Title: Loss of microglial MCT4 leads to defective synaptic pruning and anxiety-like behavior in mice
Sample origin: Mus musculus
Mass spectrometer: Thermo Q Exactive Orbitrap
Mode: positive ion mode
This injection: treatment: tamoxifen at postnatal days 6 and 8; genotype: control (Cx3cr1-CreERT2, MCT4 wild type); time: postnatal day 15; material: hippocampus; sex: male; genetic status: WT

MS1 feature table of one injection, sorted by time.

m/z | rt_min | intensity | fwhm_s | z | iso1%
116.962 | 3.81 | 2.1e5 | 10 | - | -
230.005 | 3.81 | 2.0e5 | 2 | - | -
213.946 | 3.81 | 2.0e5 | 2 | - | -
100.510 | 3.81 | 1.9e5 | 3 | - | -
130.037 | 3.81 | 1.7e5 | 2 | - | -
126.005 | 3.81 | 1.7e5 | 10 | - | -
125.038 | 3.81 | 1.4e5 | 10 | - | -
175.492 | 3.81 | 7.3e5 | 5 | - | -
108.023 | 3.81 | 7.2e5 | 8 | - | -
115.016 | 3.81 | 6.9e5 | 3 | - | -
430.748 | 3.81 | 6.5e5 | 3 | - | -
227.010 | 3.81 | 6.3e5 | 4 | - | -
95.044 | 3.81 | 6.2e5 | 3 | - | -
299.633 | 3.81 | 5.2e5 | 2 | - | -
200.013 | 3.81 | 5.0e5 | 5 | - | -
103.532 | 3.81 | 4.0e5 | 2 | - | -
99.011 | 3.81 | 3.8e5 | 5 | - | -
192.976 | 3.81 | 3.4e5 | 3 | - | -
184.018 | 3.81 | 3.0e5 | 3 | - | -
89.011 | 3.81 | 2.9e5 | 2 | - | -
192.022 | 3.81 | 2.8e5 | 9 | - | -
336.909 | 3.81 | 2.5e5 | 2 | - | -
389.727 | 3.81 | 2.4e5 | 3 | - | -
168.010 | 3.81 | 2.4e5 | 3 | - | -
227.015 | 3.81 | 2.4e5 | 2 | - | -
176.996 | 3.81 | 2.3e5 | 3 | - | -
184.013 | 3.81 | 2.1e5 | 3 | - | -
504.719 | 3.81 | 1.9e5 | 2 | - | -
422.762 | 3.81 | 1.7e5 | 5 | - | -
213.011 | 3.81 | 1.7e5 | 3 | - | -
167.986 | 3.81 | 1.7e5 | 4 | - | -
126.990 | 3.81 | 1.2e5 | 3 | - | -
90.005 | 3.82 | 6.8e5 | 5 | - | -
182.012 | 3.82 | 3.8e5 | 3 | - | -
133.993 | 3.82 | 3.6e5 | 9 | - | -
160.984 | 3.82 | 3.4e5 | 9 | - | -
242.022 | 3.82 | 2.9e5 | 4 | - | -
423.769 | 3.82 | 2.4e5 | 3 | - | -
197.014 | 3.82 | 2.1e5 | 5 | - | -
321.886 | 3.82 | 1.7e5 | 4 | - | -
163.491 | 3.82 | 3.9e5 | 3 | - | -
143.061 | 3.82 | 2.9e5 | 4 | - | -
113.036 | 3.82 | 2.5e5 | 6 | - | -
120.026 | 3.82 | 2.0e5 | 4 | - | -
67.996 | 3.83 | 3.2e5 | 6 | - | -
98.995 | 3.83 | 2.5e5 | 4 | - | -
166.991 | 3.83 | 6.1e5 | 8 | - | -
140.951 | 3.83 | 5.5e5 | 7 | - | -
154.981 | 3.83 | 5.1e5 | 3 | - | -
185.023 | 3.83 | 5.1e5 | 9 | - | -
316.891 | 3.83 | 3.6e5 | 4 | - | -
81.045 | 3.83 | 3.3e5 | 14 | - | -
216.981 | 3.83 | 2.2e5 | 7 | - | -
93.504 | 3.83 | 1.9e5 | 3 | - | -
89.011 | 3.83 | 1.8e5 | 8 | - | -
734.569 | 3.83 | 1.6e5 | 5 | - | -
200.018 | 3.83 | 1.6e5 | 5 | - | -
302.914 | 3.84 | 5.2e5 | 5 | - | -
193.504 | 3.84 | 3.3e5 | 3 | - | -
311.633 | 3.84 | 2.3e5 | 2 | - | -
277.860 | 3.84 | 2.2e5 | 4 | - | -
110.526 | 3.84 | 1.9e5 | 3 | - | -
320.883 | 3.84 | 7.0e5 | 4 | - | -
137.038 | 3.84 | 2.7e5 | 3 | - | -
217.979 | 3.84 | 2.7e5 | 6 | - | -
308.858 | 3.84 | 2.4e5 | 5 | - | -
133.927 | 3.84 | 1.7e5 | 4 | - | -
80.049 | 3.84 | 1.3e5 | 5 | - | -
110.116 | 3.84 | 1.2e5 | 2 | - | -
91.505 | 3.85 | 7.5e5 | 1 | - | -
211.988 | 3.85 | 4.6e5 | 4 | - | -
119.014 | 3.85 | 2.5e5 | 2 | - | -
139.023 | 3.85 | 2.0e5 | 6 | - | -
154.967 | 3.85 | 1.8e5 | 2 | - | -
212.032 | 3.85 | 1.2e5 | 3 | - | -
115.964 | 3.85 | 6.0e5 | 13 | - | -
77.999 | 3.85 | 6.0e5 | 14 | - | -
165.983 | 3.85 | 5.7e5 | 14 | - | -
183.986 | 3.85 | 5.3e5 | 3 | - | -
124.956 | 3.85 | 4.9e5 | 9 | - | -
170.961 | 3.85 | 4.9e5 | 5 | - | -
125.530 | 3.85 | 3.1e5 | 3 | - | -
275.938 | 3.85 | 2.3e5 | 8 | - | -
161.495 | 3.85 | 2.3e5 | 3 | - | -
198.011 | 3.85 | 1.8e5 | 6 | - | -
110.032 | 3.85 | 1.7e5 | 2 | - | -
194.975 | 3.85 | 1.7e5 | 5 | - | -
196.994 | 3.85 | 1.6e5 | 10 | - | -
107.517 | 3.85 | 1.4e5 | 3 | - | -
112.955 | 3.85 | 1.1e5 | 3 | - | -
193.007 | 3.85 | 1.1e5 | 3 | - | -
106.046 | 3.85 | 1.1e5 | 2 | - | -
219.976 | 3.85 | 1.0e5 | 3 | - | -
97.076 | 3.85 | 9.8e4 | 4 | - | -
162.472 | 3.86 | 2.0e5 | 3 | - | -
176.953 | 3.86 | 1.6e5 | 2 | - | -
115.522 | 3.86 | 1.5e5 | 3 | - | -
159.990 | 3.86 | 9.8e4 | 4 | - | -
201.991 | 3.86 | 9.6e4 | 3 | - | -
105.045 | 3.86 | 9.5e4 | 2 | - | -
150.996 | 3.87 | 5.5e5 | 14 | - | -
247.943 | 3.87 | 4.9e5 | 8 | - | -
131.930 | 3.87 | 4.1e5 | 7 | - | -
139.024 | 3.87 | 2.2e5 | 5 | - | -
183.982 | 3.87 | 2.1e5 | 5 | - | -
173.957 | 3.87 | 1.8e5 | 2 | - | -
169.009 | 3.87 | 1.4e5 | 3 | - | -
211.004 | 3.87 | 8.4e4 | 2 | - | -
113.960 | 3.88 | 1.8e5 | 7 | - | -
468.308 | 3.88 | 1.0e5 | 3 | - | -
188.958 | 3.88 | 8.4e4 | 2 | - | -
114.091 | 3.88 | 7.8e4 | 3 | - | -
224.988 | 3.88 | 2.2e5 | 13 | - | -
221.994 | 3.88 | 1.2e5 | 5 | - | -
125.045 | 3.88 | 1.1e5 | 3 | - | -
159.006 | 3.88 | 7.2e4 | 2 | - | -
185.989 | 3.89 | 1.1e5 | 2 | - | -
116.107 | 3.89 | 9.7e4 | 3 | - | -
117.025 | 3.89 | 9.5e4 | 3 | - | -
165.994 | 3.89 | 1.3e5 | 13 | - | -
84.067 | 3.89 | 1.1e5 | 6 | - | -
168.999 | 3.90 | 2.6e5 | 9 | - | -
102.030 | 3.91 | 4.8e5 | 6 | - | -
89.002 | 3.91 | 1.5e5 | 6 | - | -
325.921 | 3.91 | 1.1e5 | 3 | - | -
102.039 | 3.91 | 1.9e5 | 3 | - | -
166.004 | 3.91 | 1.6e5 | 10 | - | -
282.910 | 3.91 | 1.3e5 | 4 | - | -
184.037 | 3.91 | 8.5e4 | 3 | - | -
145.035 | 3.93 | 5.2e5 | 16 | - | -
82.022 | 3.93 | 5.0e5 | 9 | - | -
193.989 | 3.93 | 2.3e5 | 8 | - | -
142.027 | 3.93 | 1.2e5 | 11 | - | -
112.520 | 3.93 | 5.1e5 | 1 | - | -
151.006 | 3.93 | 3.9e5 | 12 | - | -
194.118 | 3.93 | 1.8e5 | 11 | - | -
109.026 | 3.93 | 1.2e5 | 4 | - | -
221.994 | 3.93 | 1.1e5 | 6 | - | -
116.107 | 3.93 | 9.9e4 | 10 | - | -
182.977 | 3.94 | 2.1e5 | 5 | - | -
102.030 | 3.95 | 5.0e5 | 4 | - | -
100.510 | 3.95 | 1.5e5 | 7 | - | -
131.023 | 3.95 | 1.3e5 | 7 | - | -
103.034 | 3.95 | 9.8e4 | 12 | - | -
83.058 | 3.96 | 7.2e5 | 12 | - | -
84.066 | 3.96 | 9.7e4 | 6 | - | -
72.937 | 3.97 | 2.2e5 | 1 | - | -
142.959 | 3.97 | 7.7e4 | 2 | - | -
174.957 | 3.98 | 6.9e4 | 2 | - | -
184.990 | 3.98 | 8.5e4 | 8 | - | -
139.024 | 3.99 | 1.4e5 | 10 | - | -
69.495 | 3.99 | 8.8e4 | 2 | - | -
130.492 | 3.99 | 1.3e5 | 13 | - | -
179.991 | 3.99 | 1.2e5 | 12 | - | -
182.997 | 3.99 | 7.8e4 | 2 | - | -
97.969 | 4.00 | 5.4e5 | 8 | - | -
212.012 | 4.00 | 3.4e5 | 15 | - | -
182.994 | 4.00 | 2.1e5 | 8 | - | -
275.960 | 4.00 | 1.7e5 | 14 | - | -
294.000 | 4.00 | 1.5e5 | 4 | - | -
110.032 | 4.00 | 1.5e5 | 3 | - | -
155.002 | 4.00 | 1.2e5 | 10 | - | -
141.994 | 4.00 | 8.8e4 | 2 | - | -
136.062 | 4.00 | 7.9e4 | 2 | - | -
169.009 | 4.00 | 7.1e4 | 3 | - | -
182.018 | 4.00 | 6.8e4 | 3 | - | -
113.960 | 4.00 | 1.3e5 | 6 | - | -
242.022 | 4.00 | 1.1e5 | 2 | - | -
230.962 | 4.00 | 1.1e5 | 11 | - | -
67.996 | 4.00 | 9.9e4 | 6 | - | -
186.118 | 4.00 | 9.9e4 | 10 | - | -
161.050 | 4.00 | 9.3e4 | 13 | - | -
127.023 | 4.00 | 9.1e4 | 2 | - | -
331.915 | 4.00 | 8.7e4 | 15 | - | -
169.002 | 4.00 | 5.9e4 | 6 | - | -
126.005 | 4.01 | 9.2e4 | 8 | - | -
97.076 | 4.01 | 6.4e4 | 3 | - | -
90.507 | 4.01 | 7.3e5 | 1 | - | -
144.043 | 4.01 | 1.9e5 | 18 | - | -
122.551 | 4.01 | 1.1e5 | 3 | - | -
339.904 | 4.01 | 8.8e4 | 3 | - | -
94.065 | 4.01 | 7.5e4 | 14 | - | -
182.022 | 4.01 | 5.6e4 | 2 | - | -
115.964 | 4.02 | 4.0e5 | 4 | - | -
348.071 | 4.02 | 1.2e5 | 13 | - | -
156.508 | 4.02 | 1.2e5 | 12 | - | -
184.485 | 4.02 | 1.1e5 | 4 | - | -
117.066 | 4.02 | 9.2e4 | 10 | - | -
186.131 | 4.02 | 7.0e4 | 3 | - | -
174.957 | 4.02 | 6.2e4 | 4 | - | -
98.515 | 4.02 | 1.0e5 | 3 | - | -
89.011 | 4.02 | 8.5e4 | 2 | - | -
89.003 | 4.05 | 5.9e4 | 2 | - | -
142.987 | 4.05 | 5.8e4 | 3 | - | -
119.037 | 4.05 | 1.4e5 | 9 | - | -
325.920 | 4.05 | 9.4e4 | 11 | - | -
150.056 | 4.05 | 7.1e4 | 5 | - | -
97.076 | 4.05 | 6.7e4 | 12 | - | -
159.964 | 4.05 | 5.5e4 | 3 | - | -
90.507 | 4.06 | 6.3e5 | 3 | - | -
77.999 | 4.06 | 4.2e5 | 5 | - | -
82.022 | 4.06 | 3.4e5 | 2 | - | -
130.509 | 4.06 | 2.9e5 | 1 | - | -
113.518 | 4.06 | 1.2e5 | 8 | - | -
247.965 | 4.06 | 1.0e5 | 5 | - | -
134.081 | 4.06 | 9.9e4 | 7 | - | -
125.071 | 4.06 | 7.6e4 | 5 | - | -
89.011 | 4.06 | 7.1e4 | 2 | - | -
127.023 | 4.06 | 7.0e4 | 3 | - | -
169.017 | 4.06 | 5.4e4 | 5 | - | -
140.011 | 4.06 | 4.9e5 | 17 | - | -
123.550 | 4.06 | 1.2e5 | 2 | - | -
243.017 | 4.06 | 1.0e5 | 9 | - | -
172.018 | 4.06 | 7.7e4 | 2 | - | -
169.009 | 4.06 | 7.2e4 | 6 | - | -
330.916 | 4.06 | 5.3e4 | 4 | - | -
115.964 | 4.07 | 4.1e5 | 4 | - | -
72.937 | 4.07 | 2.8e5 | 1 | - | -
225.987 | 4.07 | 1.1e5 | 11 | - | -
157.994 | 4.08 | 1.2e5 | 9 | - | -
131.011 | 4.08 | 5.6e4 | 3 | - | -
154.985 | 4.08 | 5.3e5 | 3 | - | -
147.971 | 4.08 | 2.5e5 | 6 | - | -
111.537 | 4.08 | 1.2e5 | 6 | - | -
103.955 | 4.08 | 1.0e5 | 15 | - | -
214.971 | 4.08 | 8.5e4 | 4 | - | -
113.007 | 4.08 | 7.6e4 | 4 | - | -
147.984 | 4.08 | 7.1e4 | 10 | - | -
180.472 | 4.08 | 6.8e4 | 3 | - | -
191.968 | 4.08 | 6.1e4 | 5 | - | -
211.004 | 4.08 | 5.7e4 | 4 | - | -
173.079 | 4.08 | 5.3e4 | 2 | - | -
298.877 | 4.08 | 5.0e4 | 4 | - | -
224.996 | 4.08 | 4.6e4 | 3 | - | -
112.987 | 4.08 | 4.6e4 | 3 | - | -
154.984 | 4.09 | 5.6e5 | 5 | - | -
299.913 | 4.09 | 2.1e5 | 10 | - | -
296.971 | 4.09 | 1.1e5 | 8 | - | -
129.954 | 4.09 | 7.0e4 | 10 | - | -
183.982 | 4.09 | 6.8e4 | 6 | - | -
155.996 | 4.09 | 5.5e4 | 3 | - | -
138.495 | 4.09 | 6.4e5 | 14 | - | -
82.022 | 4.09 | 3.8e5 | 3 | - | -
162.998 | 4.09 | 2.8e5 | 17 | - | -
138.991 | 4.09 | 1.9e5 | 11 | - | -
182.977 | 4.09 | 1.6e5 | 3 | - | -
196.039 | 4.09 | 1.5e5 | 2 | - | -
113.960 | 4.09 | 1.4e5 | 5 | - | -
260.011 | 4.09 | 1.2e5 | 8 | - | -
126.990 | 4.09 | 1.0e5 | 13 | - | -
188.458 | 4.09 | 9.4e4 | 3 | - | -
167.006 | 4.09 | 9.0e4 | 3 | - | -
133.033 | 4.09 | 8.4e4 | 6 | - | -
182.996 | 4.09 | 7.4e4 | 3 | - | -
155.012 | 4.09 | 7.3e4 | 6 | - | -
114.517 | 4.09 | 7.2e4 | 6 | - | -
221.994 | 4.09 | 7.0e4 | 4 | - | -
123.551 | 4.09 | 6.8e4 | 3 | - | -
129.952 | 4.09 | 6.6e4 | 13 | - | -
142.070 | 4.09 | 6.0e4 | 2 | - | -
134.045 | 4.09 | 5.4e4 | 5 | - | -
164.136 | 4.09 | 5.0e4 | 5 | - | -
168.484 | 4.10 | 2.3e5 | 6 | - | -
190.993 | 4.10 | 2.2e5 | 11 | - | -
94.547 | 4.10 | 1.7e5 | 3 | - | -
242.983 | 4.10 | 8.9e4 | 13 | - | -
124.041 | 4.10 | 7.8e4 | 6 | - | -
159.988 | 4.10 | 7.1e4 | 6 | - | -
249.970 | 4.10 | 1.7e5 | 15 | - | -
113.960 | 4.10 | 1.2e5 | 6 | - | -
200.985 | 4.10 | 8.1e4 | 10 | - | -
77.043 | 4.10 | 6.4e4 | 3 | - | -
170.978 | 4.11 | 4.9e4 | 7 | - | -
112.520 | 4.12 | 1.9e5 | 2 | - | -
200.991 | 4.12 | 2.9e5 | 10 | - | -
217.999 | 4.12 | 1.5e5 | 10 | - | -
201.991 | 4.12 | 1.1e5 | 6 | - | -
122.552 | 4.12 | 6.9e4 | 2 | - | -
89.011 | 4.12 | 6.4e4 | 2 | - | -
118.065 | 4.12 | 6.3e4 | 4 | - | -
231.971 | 4.12 | 6.1e4 | 6 | - | -
131.022 | 4.12 | 6.1e4 | 3 | - | -
391.284 | 4.12 | 5.6e4 | 4 | - | -
199.181 | 4.12 | 4.8e4 | 3 | - | -
174.002 | 4.12 | 4.0e4 | 2 | - | -
110.052 | 4.12 | 3.9e4 | 4 | - | -
111.537 | 4.13 | 8.7e4 | 7 | - | -
241.999 | 4.13 | 7.5e4 | 9 | - | -
173.078 | 4.13 | 6.7e4 | 2 | - | -
122.964 | 4.13 | 6.5e4 | 6 | - | -
88.509 | 4.14 | 6.1e5 | 3 | - | -
214.004 | 4.14 | 3.0e5 | 13 | - | -
189.980 | 4.14 | 1.4e5 | 13 | - | -
112.956 | 4.14 | 8.1e4 | 19 | - | -
131.011 | 4.14 | 5.2e4 | 2 | - | -
190.004 | 4.14 | 3.9e4 | 2 | - | -
143.071 | 4.14 | 3.5e4 | 2 | - | -
230.962 | 4.14 | 4.9e4 | 4 | - | -
69.495 | 4.14 | 4.8e4 | 4 | - | -
126.956 | 4.16 | 1.9e5 | 13 | - | -
88.509 | 4.17 | 6.6e5 | 2 | - | -
197.993 | 4.17 | 4.1e5 | 11 | - | -
304.892 | 4.17 | 3.8e5 | 11 | - | -
277.965 | 4.17 | 3.6e5 | 13 | - | -
82.022 | 4.17 | 3.3e5 | 5 | - | -
288.919 | 4.17 | 2.0e5 | 4 | - | -
204.967 | 4.17 | 1.5e5 | 21 | - | -
172.997 | 4.17 | 1.3e5 | 6 | - | -
228.986 | 4.17 | 8.6e4 | 10 | - | -
279.954 | 4.17 | 6.8e4 | 8 | - | -
191.978 | 4.17 | 6.5e4 | 18 | - | -
126.006 | 4.17 | 6.2e4 | 4 | - | -
125.096 | 4.17 | 5.9e4 | 1 | - | -
173.078 | 4.17 | 5.8e4 | 15 | - | -
211.968 | 4.17 | 5.4e4 | 5 | - | -
156.997 | 4.17 | 4.2e4 | 3 | - | -
164.930 | 4.17 | 3.8e4 | 2 | - | -
170.981 | 4.17 | 1.1e5 | 12 | - | -
260.924 | 4.17 | 1.1e5 | 11 | - | -
155.013 | 4.17 | 1.0e5 | 8 | - | -
236.957 | 4.17 | 7.3e4 | 9 | - | -
303.884 | 4.17 | 6.7e4 | 13 | - | -
110.033 | 4.17 | 6.6e4 | 8 | - | -
192.056 | 4.17 | 6.2e4 | 10 | - | -
536.165 | 4.17 | 5.4e4 | 6 | - | -
83.067 | 4.17 | 4.5e4 | 2 | - | -
201.972 | 4.17 | 4.1e4 | 2 | - | -
156.966 | 4.18 | 2.7e5 | 23 | - | -
169.998 | 4.18 | 2.0e5 | 10 | - | -
182.977 | 4.18 | 1.1e5 | 6 | - | -
316.914 | 4.18 | 8.1e4 | 9 | - | -
139.998 | 4.18 | 7.3e4 | 3 | - | -
115.964 | 4.19 | 4.2e5 | 5 | - | -
127.967 | 4.19 | 2.4e5 | 16 | - | -
126.989 | 4.19 | 1.0e5 | 3 | - | -
117.935 | 4.19 | 8.0e4 | 8 | - | -
82.519 | 4.19 | 6.1e4 | 5 | - | -
70.065 | 4.19 | 5.7e4 | 16 | - | -
101.060 | 4.19 | 5.0e4 | 3 | - | -
238.928 | 4.19 | 1.7e5 | 19 | - | -
232.961 | 4.19 | 9.3e4 | 21 | - | -
303.058 | 4.19 | 8.5e4 | 10 | - | -
251.959 | 4.19 | 6.8e4 | 7 | - | -
123.545 | 4.19 | 6.0e4 | 4 | - | -
294.863 | 4.19 | 5.3e4 | 6 | - | -
127.023 | 4.19 | 3.6e4 | 2 | - | -
209.946 | 4.20 | 2.0e5 | 16 | - | -
184.961 | 4.20 | 1.3e5 | 14 | - | -
209.970 | 4.20 | 1.3e5 | 4 | - | -
235.960 | 4.20 | 8.9e4 | 7 | - | -
208.944 | 4.20 | 7.4e4 | 26 | - | -
215.983 | 4.20 | 6.9e4 | 6 | - | -
173.956 | 4.20 | 6.3e4 | 9 | - | -
190.004 | 4.20 | 5.9e4 | 3 | - | -
225.996 | 4.20 | 4.6e4 | 4 | - | -
68.993 | 4.20 | 6.0e5 | 2 | - | -
236.939 | 4.20 | 5.0e5 | 26 | - | -
96.961 | 4.20 | 3.3e5 | 12 | - | -
82.022 | 4.20 | 2.9e5 | 3 | - | -
276.897 | 4.20 | 2.3e5 | 11 | - | -
112.520 | 4.20 | 1.8e5 | 5 | - | -
187.960 | 4.20 | 9.0e4 | 11 | - | -
126.537 | 4.20 | 7.1e4 | 10 | - | -
139.999 | 4.20 | 5.5e4 | 3 | - | -
144.102 | 4.20 | 5.4e4 | 3 | - | -
180.471 | 4.20 | 5.3e4 | 5 | - | -
106.992 | 4.20 | 3.6e4 | 3 | - | -
77.999 | 4.21 | 4.9e5 | 2 | - | -
128.971 | 4.21 | 4.5e4 | 7 | - | -
68.993 | 4.22 | 5.3e5 | 2 | - | -
141.994 | 4.22 | 5.7e4 | 5 | - | -
174.977 | 4.22 | 5.0e4 | 19 | - | -
275.889 | 4.22 | 5.0e4 | 3 | - | -
302.897 | 4.22 | 4.5e4 | 7 | - | -
112.037 | 4.22 | 4.2e4 | 3 | - | -
208.971 | 4.22 | 4.1e4 | 5 | - | -
144.024 | 4.22 | 3.7e4 | 2 | - | -
102.030 | 4.22 | 2.0e5 | 1 | - | -
210.933 | 4.22 | 1.0e5 | 25 | - | -
107.031 | 4.22 | 6.1e4 | 10 | - | -
120.015 | 4.22 | 5.8e4 | 4 | - | -
125.060 | 4.23 | 3.6e4 | 3 | - | -
187.127 | 4.23 | 4.5e4 | 3 | - | -
133.975 | 4.24 | 7.0e4 | 10 | - | -
318.908 | 4.24 | 4.2e4 | 7 | - | -
97.065 | 4.24 | 4.0e4 | 3 | - | -
110.017 | 4.25 | 2.9e5 | 10 | - | -
90.507 | 4.25 | 2.5e5 | 3 | - | -
132.048 | 4.25 | 4.5e4 | 11 | - | -
118.032 | 4.25 | 4.1e4 | 3 | - | -
261.917 | 4.26 | 7.0e4 | 21 | - | -
184.990 | 4.26 | 4.5e4 | 22 | - | -
68.993 | 4.27 | 3.9e5 | 2 | - | -
115.964 | 4.27 | 3.9e5 | 5 | - | -
115.017 | 4.27 | 5.7e4 | 3 | - | -
124.041 | 4.27 | 5.6e4 | 6 | - | -
103.034 | 4.27 | 4.7e4 | 11 | - | -
100.039 | 4.27 | 4.6e4 | 5 | - | -
180.160 | 4.27 | 4.4e4 | 17 | - | -
193.974 | 4.27 | 1.3e5 | 9 | - | -
